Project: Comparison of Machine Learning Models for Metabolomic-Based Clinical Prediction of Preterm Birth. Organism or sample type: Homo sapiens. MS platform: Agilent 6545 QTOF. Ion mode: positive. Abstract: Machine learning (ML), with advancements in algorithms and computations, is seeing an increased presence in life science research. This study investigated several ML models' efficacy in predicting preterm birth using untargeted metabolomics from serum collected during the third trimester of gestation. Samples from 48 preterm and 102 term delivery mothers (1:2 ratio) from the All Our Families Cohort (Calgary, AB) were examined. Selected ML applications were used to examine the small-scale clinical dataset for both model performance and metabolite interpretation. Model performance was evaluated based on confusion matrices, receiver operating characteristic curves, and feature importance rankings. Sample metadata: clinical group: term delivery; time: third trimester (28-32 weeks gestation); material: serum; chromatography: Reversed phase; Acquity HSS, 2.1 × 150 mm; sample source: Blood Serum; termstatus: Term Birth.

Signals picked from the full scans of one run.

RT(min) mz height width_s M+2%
3.54 167.068 9.1e2 9 -
3.54 112.076 5.8e2 4 -
3.54 189.123 1.4e3 3 -
3.54 115.075 1.1e3 4 -
3.54 388.183 9.0e2 4 -
3.54 253.154 8.0e2 5 -
3.54 602.313 6.3e2 3 -
3.55 224.591 8.3e2 6 -
3.55 374.203 5.8e2 3 -
3.55 337.172 2.0e3 5 -
3.55 454.190 6.0e2 5 -
3.55 189.014 5.6e2 4 -
3.57 226.016 2.1e3 4 -
3.57 210.044 1.7e3 4 -
3.57 215.076 1.0e3 2 -
3.57 215.023 9.2e2 5 -
3.57 391.126 8.7e2 3 -
3.57 56.965 6.7e2 5 -
3.57 126.039 6.6e2 4 -
3.57 575.303 6.6e2 7 -
3.57 260.011 6.5e2 4 -
3.57 411.230 6.1e2 6 -
3.57 457.140 6.0e2 2 -
3.57 131.537 6.0e2 4 -
3.57 591.297 5.7e2 5 -
3.57 693.366 5.7e2 9 -
3.57 96.521 1.6e3 5 -
3.57 479.122 1.2e3 2 -
3.57 285.119 1.1e3 3 -
3.57 97.991 9.2e2 5 -
3.57 95.049 7.5e2 4 -
3.57 106.027 7.2e2 5 -
3.57 473.105 6.2e2 2 -
3.58 187.096 2.6e3 4 -
3.58 379.132 1.8e3 3 -
3.58 321.061 1.2e3 3 -
3.58 138.091 6.6e2 4 -
3.58 582.297 1.2e3 3 -
3.58 195.149 1.0e3 3 -
3.58 85.013 8.4e2 4 -
3.58 193.045 7.1e2 5 -
3.58 273.157 7.0e2 3 -
3.58 187.062 7.0e2 4 -
3.58 291.132 6.0e2 8 -
3.58 240.159 6.0e2 4 -
3.59 103.590 2.8e3 3 -
3.59 148.112 1.3e3 3 -
3.59 56.049 1.2e3 4 -
3.59 126.593 8.5e2 3 -
3.59 184.169 3.1e3 4 -
3.59 410.227 2.8e3 6 -
3.59 433.212 1.2e3 6 -
3.59 165.138 1.1e3 4 -
3.60 418.228 4.5e3 9 -
3.60 245.099 2.7e3 4 -
3.60 200.128 2.1e3 3 -
3.60 168.100 1.6e3 4 -
3.60 146.118 6.1e2 3 -
3.60 319.162 4.5e3 10 -
3.60 132.102 2.9e3 4 -
3.60 128.106 1.2e3 3 -
3.60 211.057 6.0e2 4 -
3.61 543.281 2.2e3 5 -
3.61 617.314 1.8e3 13 -
3.61 106.041 9.1e2 6 -
3.61 216.055 7.4e2 3 -
3.61 345.152 6.4e2 9 -
3.61 225.073 3.1e3 4 -
3.61 546.296 1.0e3 6 -
3.61 624.371 5.8e2 5 -
3.62 221.078 4.2e3 7 -
3.62 219.110 3.6e3 3 -
3.62 182.082 1.7e3 5 -
3.62 180.100 1.5e3 6 -
3.62 259.151 1.3e3 4 -
3.62 158.118 1.1e3 4 -
3.62 271.165 6.9e2 4 -
3.62 216.122 6.8e2 4 -
3.62 263.080 5.9e2 10 -
3.63 275.136 1.5e3 10 -
3.63 515.282 1.2e3 3 -
3.63 478.251 3.9e3 4 -
3.63 374.203 8.5e2 3 -
3.63 316.210 7.7e2 4 -
3.63 194.079 7.5e2 7 -
3.63 228.134 6.5e2 3 -
3.63 175.084 6.2e2 3 -
3.63 174.091 5.8e2 4 -
3.64 653.361 6.4e2 2 -
3.64 215.089 2.8e3 3 -
3.64 189.123 2.4e3 3 -
3.64 467.175 8.6e2 3 -
3.65 437.224 1.7e3 3 -
3.65 556.308 9.3e2 3 -
3.66 198.044 1.9e3 4 -
3.66 161.058 7.5e2 4 -
3.67 249.157 3.8e3 3 -
3.67 97.036 3.2e3 4 -
3.67 413.215 3.2e3 5 -
3.67 227.175 2.6e3 3 -
3.67 379.192 1.8e3 3 -
3.67 171.099 1.7e3 4 -
3.67 117.549 1.4e3 3 -
3.68 234.110 2.2e3 3 -
3.68 185.105 1.4e3 4 -
3.68 219.084 6.5e2 3 -
3.68 158.096 9.3e2 5 -
3.68 172.097 7.4e2 3 -
3.69 303.141 1.9e3 9 -
3.69 253.104 1.2e3 4 -
3.69 155.155 6.2e2 5 -
3.70 531.314 1.9e3 3 -
3.70 344.156 1.6e3 3 -
3.70 272.185 1.6e3 3 -
3.70 184.097 1.4e3 3 -
3.70 238.105 1.1e3 4 -
3.70 265.190 6.0e2 3 -
3.71 161.064 1.1e3 3 -
3.71 300.203 7.5e2 3 -
3.71 90.976 5.9e2 17 -
3.72 110.536 2.5e3 4 -
3.72 217.098 2.4e3 3 -
3.72 127.041 1.5e3 4 -
3.72 112.075 9.2e2 4 -
3.72 122.546 8.2e2 5 -
3.72 259.114 7.6e2 3 -
3.72 521.295 6.1e2 3 -
3.73 160.064 4.4e3 3 -
3.73 99.080 1.4e3 4 -
3.73 287.160 1.3e3 4 -
3.73 151.059 1.1e3 3 -
3.73 114.055 9.8e2 5 -
3.73 365.126 9.2e2 3 -
3.73 107.966 8.9e2 5 -
3.73 81.018 4.0e3 4 -
3.73 206.088 3.5e3 3 -
3.73 136.047 2.4e3 4 -
3.73 102.032 2.1e3 4 -
3.73 242.033 1.3e3 4 -
3.73 142.555 1.3e3 3 -
3.73 300.147 1.0e3 2 -
3.73 297.093 9.0e2 3 -
3.73 281.174 7.8e2 2 -
3.73 188.564 7.5e2 2 -
3.73 276.130 6.9e2 2 -
3.73 241.015 5.8e2 3 -
3.74 249.070 2.6e3 3 -
3.74 130.030 2.2e3 4 -
3.74 151.075 1.6e3 3 -
3.74 317.089 1.0e3 4 -
3.74 192.073 9.7e2 3 -
3.74 335.157 9.4e2 5 -
3.74 205.105 9.3e2 5 -
3.74 243.054 9.2e2 3 -
3.74 383.136 9.0e2 2 -
3.74 193.094 8.6e2 3 -
3.74 105.069 7.8e2 3 -
3.74 131.551 7.1e2 4 -
3.74 335.100 6.3e2 4 -
3.74 109.517 6.1e2 6 -
3.74 334.080 5.8e2 4 -
3.74 169.086 2.4e3 3 -
3.74 365.176 9.0e2 6 -
3.74 90.022 7.3e2 4 -
3.74 271.052 6.9e2 3 -
3.75 187.096 1.2e3 8 -
3.75 653.361 1.8e3 4 -
3.75 142.544 5.9e2 4 -
3.75 333.177 5.7e2 5 -
3.76 249.157 1.9e3 4 -
3.76 252.133 1.0e3 3 -
3.77 245.099 2.0e3 4 -
3.77 207.063 1.4e3 5 -
3.77 352.222 1.0e3 3 -
3.77 330.178 2.7e3 3 -
3.77 140.107 1.8e3 4 -
3.77 181.088 1.3e3 2 -
3.77 239.138 9.8e2 7 -
3.79 185.079 2.9e3 3 -
3.79 319.135 2.5e3 3 -
3.79 237.109 1.1e3 4 -
3.79 283.165 1.0e3 5 -
3.79 155.107 1.2e3 4 -
3.80 133.539 8.4e2 7 -
3.80 293.099 5.8e2 7 -
3.80 388.183 1.2e3 5 -
3.81 168.100 1.4e3 4 -
3.81 432.209 1.3e3 4 -
3.81 267.120 1.1e3 7 -
3.81 221.078 3.6e3 3 -
3.81 171.113 3.3e3 3 -
3.81 205.084 3.0e3 3 -
3.81 617.314 1.7e3 6 -
3.81 125.107 1.4e3 3 -
3.81 556.308 1.4e3 7 -
3.81 475.226 1.1e3 3 -
3.81 344.157 1.1e3 3 -
3.81 410.227 7.4e2 4 -
3.81 804.434 5.9e2 3 -
3.82 197.078 4.2e3 6 -
3.82 315.148 3.5e3 4 -
3.82 464.235 3.4e3 3 -
3.82 448.240 2.5e3 7 -
3.82 144.102 1.9e3 4 -
3.82 193.084 1.5e3 6 -
3.82 472.218 1.5e3 3 -
3.82 905.481 1.3e3 3 -
3.82 174.058 1.2e3 4 -
3.82 156.102 9.2e2 3 -
3.82 283.114 7.9e2 6 -
3.82 520.261 7.1e2 6 -
3.82 158.154 2.1e3 3 -
3.82 295.129 1.3e3 4 -
3.82 484.260 1.1e3 9 -
3.83 243.083 1.0e3 6 -
3.84 501.266 1.5e3 7 -
3.84 182.035 1.3e3 4 -
3.84 169.133 1.1e3 4 -
3.84 197.128 1.0e3 4 -
3.84 291.131 8.2e2 4 -
3.84 272.124 7.4e2 6 -
3.84 139.076 7.0e2 5 -
3.84 177.052 6.7e2 6 -
3.84 483.256 4.3e3 14 -
3.84 243.120 2.8e3 5 -
3.84 160.053 1.2e3 4 -
3.84 290.158 7.8e2 4 -
3.84 269.099 7.2e2 12 -
3.84 248.127 6.9e2 4 -
3.84 360.188 6.3e2 15 -
3.85 188.070 3.2e3 4 -
3.85 294.132 2.0e3 5 -
3.85 111.080 1.0e3 7 -
3.85 361.172 9.3e2 3 -
3.86 505.301 3.0e3 11 -
3.86 490.250 1.3e3 3 -
3.86 575.302 6.5e2 5 -
3.86 307.127 5.6e2 9 -
3.86 168.019 6.9e2 3 -
3.86 295.078 5.9e2 4 -
3.87 215.089 1.5e3 4 -
3.87 408.247 6.1e2 16 -
3.87 524.283 1.3e3 3 -
3.87 281.133 6.3e2 14 -
3.88 123.116 7.5e2 7 -
3.89 195.062 1.0e3 8 -
3.89 242.174 4.6e3 4 -
3.89 138.091 2.6e3 3 -
3.89 224.163 1.7e3 3 -
3.89 196.097 7.7e2 4 -
3.89 250.084 7.3e2 5 -
3.89 134.547 6.7e2 7 -
3.89 215.027 6.6e2 6 -
3.89 273.064 6.1e2 3 -
3.90 299.146 1.4e3 5 -
3.90 446.226 9.4e2 16 -
3.90 256.024 6.3e2 4 -
3.90 171.065 1.5e3 4 -
3.90 191.044 9.5e2 3 -
3.90 272.127 5.7e2 6 -
3.91 233.126 2.6e3 5 -
3.91 330.178 2.1e3 3 -
3.91 104.536 1.1e3 3 -
3.91 240.159 6.4e2 4 -
3.91 258.206 7.5e2 3 -
3.92 144.102 2.7e3 4 -
3.92 208.094 1.6e3 4 -
3.92 88.039 1.0e3 4 -
3.92 179.127 8.7e2 3 -
3.92 437.224 6.9e2 4 -
3.93 147.042 3.2e3 3 -
3.93 521.295 1.6e3 9 -
3.93 125.107 1.5e3 4 -
3.93 295.131 9.6e2 4 -
3.94 289.125 3.0e3 4 -
3.94 650.312 1.6e3 3 -
3.94 338.193 1.4e3 4 -
3.94 191.029 8.1e2 4 -
3.94 280.123 7.4e2 9 -
3.94 323.111 5.6e2 3 -
3.94 214.007 2.7e3 4 -
3.94 194.117 2.1e3 4 -
3.94 445.230 1.9e3 5 -
3.94 125.541 9.6e2 6 -
3.95 176.068 2.0e3 3 -
3.95 265.154 1.5e3 4 -
3.95 344.227 1.4e3 3 -
3.95 105.033 1.0e3 3 -
3.95 327.200 8.3e2 3 -
3.95 146.057 6.5e2 10 -
3.95 352.221 5.5e2 3 -
3.95 123.081 2.9e3 4 -
3.95 255.169 1.8e3 3 -
3.95 247.078 1.5e3 3 -
3.95 488.270 1.0e3 4 -
3.95 409.202 8.2e2 6 -
3.95 182.115 7.5e2 4 -
3.95 413.214 5.9e2 4 -
3.96 263.073 2.5e3 3 -
3.96 345.177 2.2e3 4 -
3.96 202.048 1.5e3 4 -
3.96 170.081 1.4e3 4 -
3.96 101.021 1.3e3 4 -
3.96 256.116 8.8e2 4 -
3.96 206.012 7.0e2 4 -
3.96 148.562 5.6e2 3 -
3.96 320.124 5.6e2 3 -
3.96 404.214 4.1e3 8 -
3.96 124.076 1.1e3 4 -
3.96 211.058 7.1e2 4 -
3.96 303.132 7.0e2 5 -
3.96 203.029 6.5e2 4 -
3.96 214.045 6.2e2 4 -
3.97 343.031 7.1e2 3 -
3.97 229.141 5.9e2 3 -
3.98 589.319 4.4e3 7 -
3.98 183.101 2.1e3 6 -
3.98 499.251 2.0e3 3 -
3.98 548.292 8.8e2 8 -
3.98 405.217 6.8e2 8 -
3.98 654.346 3.1e3 4 -
3.98 543.278 2.6e3 8 -
3.98 478.251 1.9e3 7 -
3.98 686.371 7.6e2 8 -
3.98 444.245 7.3e2 23 -
3.98 471.256 5.8e2 15 -
3.99 559.309 3.6e3 7 -
3.99 158.048 2.5e3 3 -
3.99 764.430 1.7e3 5 -
3.99 137.535 1.7e3 3 -
3.99 543.306 6.6e2 15 -
3.99 299.139 6.6e2 2 -
4.00 388.219 3.3e3 3 -
4.00 151.073 2.5e3 4 -
4.00 386.204 2.3e3 13 -
4.00 189.014 1.7e3 4 -
4.00 557.293 1.1e3 16 -
4.00 427.230 6.7e2 7 -
4.00 167.032 5.6e2 3 -
4.01 179.068 4.6e3 3 -
4.01 612.334 1.0e3 20 -
4.01 603.333 7.1e2 13 -
4.01 631.329 7.0e2 11 -
4.01 261.065 6.1e2 6 -
4.01 199.058 1.5e3 4 -
4.01 305.147 1.3e3 3 -
4.01 601.319 1.0e3 7 -
4.01 113.096 9.2e2 4 -
4.01 560.311 9.0e2 12 -
4.01 301.151 7.8e2 4 -
4.01 265.104 6.7e2 7 -
4.01 402.198 6.0e2 5 -
4.02 363.161 1.4e3 3 -
4.02 390.247 2.2e3 3 -
4.02 728.382 1.7e3 6 -
4.02 290.158 1.2e3 4 -
4.02 208.095 1.2e3 4 -
4.03 192.099 9.1e2 11 -
4.03 307.162 7.9e2 5 -
4.03 504.266 6.6e2 12 -
4.03 317.154 6.4e2 4 -
4.03 667.377 1.3e3 8 -
4.04 180.100 1.5e3 7 -
4.05 167.068 4.2e3 3 -
4.05 251.088 9.6e2 3 -
4.05 536.270 3.7e3 3 -
4.05 213.073 2.7e3 3 -
4.05 196.058 1.6e3 4 -
4.06 524.283 2.4e3 7 -
4.06 463.290 1.3e3 8 -
4.06 190.084 9.9e2 3 -
4.07 616.369 2.0e3 11 -
4.07 260.185 1.2e3 3 -
4.07 97.065 1.1e3 8 -
4.07 519.316 6.5e2 18 -
4.07 152.107 6.2e2 4 -
4.07 542.301 2.5e3 19 -
4.07 308.688 1.2e3 11 -
4.07 293.184 9.5e2 4 -
4.07 184.169 7.1e2 3 -
4.07 165.048 7.1e2 4 -
4.08 100.076 2.3e3 14 -
4.08 211.057 1.1e3 4 -
4.08 155.107 7.8e2 6 -
4.08 617.371 6.8e2 11 -
4.08 191.127 6.4e2 6 -
4.08 327.661 6.2e2 9 -
4.09 243.120 4.0e3 4 -
4.09 95.086 1.1e3 6 -
4.09 753.449 1.0e3 2 -
4.09 336.666 5.7e2 10 -
4.10 594.324 2.8e3 14 -
4.10 275.080 2.2e3 5 -
4.10 115.041 1.8e3 5 -
4.10 169.085 9.9e2 7 -
4.10 185.078 4.0e3 9 -
4.10 259.115 2.7e3 5 -
4.10 127.039 6.6e2 5 -
4.11 414.199 5.8e2 12 -
4.11 640.361 3.7e3 12 -
